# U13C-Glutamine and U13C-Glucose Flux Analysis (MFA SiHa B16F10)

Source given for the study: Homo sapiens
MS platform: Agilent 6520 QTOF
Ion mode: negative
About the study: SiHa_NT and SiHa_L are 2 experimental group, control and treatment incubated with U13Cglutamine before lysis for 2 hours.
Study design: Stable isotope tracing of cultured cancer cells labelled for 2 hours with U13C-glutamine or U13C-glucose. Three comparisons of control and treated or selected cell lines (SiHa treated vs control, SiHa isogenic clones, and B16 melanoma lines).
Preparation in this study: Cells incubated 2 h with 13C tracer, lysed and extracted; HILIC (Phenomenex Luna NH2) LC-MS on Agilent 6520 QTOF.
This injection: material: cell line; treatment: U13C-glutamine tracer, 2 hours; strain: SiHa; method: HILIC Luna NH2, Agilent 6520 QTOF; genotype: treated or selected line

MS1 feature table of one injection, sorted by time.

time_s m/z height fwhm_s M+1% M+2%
330 330.105 1.4e3 9 - -
330 299.072 1.3e3 14 - -
331 246.074 2.8e3 53 - -
331 129.089 1.1e3 57 - -
331 202.051 1.1e3 13 - -
331 862.555 1.0e3 13 - -
332 285.045 2.1e3 7 - -
332 362.107 1.1e3 16 - -
333 168.058 1.1e3 18 - -
334 360.118 2.9e3 62 - -
334 398.120 2.1e3 96 - -
335 351.035 2.3e3 14 - -
335 249.035 1.6e3 9 - -
335 290.055 1.2e3 20 - -
335 413.125 1.1e3 9 - -
336 261.057 2.0e3 86 - -
337 150.042 2.0e3 62 - -
337 197.020 1.3e3 18 - -
337 116.169 1.2e3 22 - -
337 294.112 1.1e3 21 - -
337 698.509 1.1e3 38 - -
337 443.136 1.0e3 5 - -
338 778.559 1.7e3 52 - -
338 222.018 1.5e3 42 - -
338 230.047 1.3e3 50 - -
338 241.080 1.1e3 9 - -
339 268.103 1.5e3 39 - -
339 322.009 1.4e3 48 - -
340 342.153 1.2e3 11 - -
341 842.589 3.0e3 55 - -
341 350.091 1.8e3 23 - -
341 436.159 1.7e3 58 - -
341 432.146 1.6e3 28 - -
341 212.080 1.2e3 14 - -
342 662.230 1.2e3 69 - -
343 141.016 2.8e3 163 - -
343 329.111 2.0e3 9 - -
343 298.989 1.7e3 27 - -
344 724.516 1.3e3 14 - -
344 117.019 1.1e3 52 - -
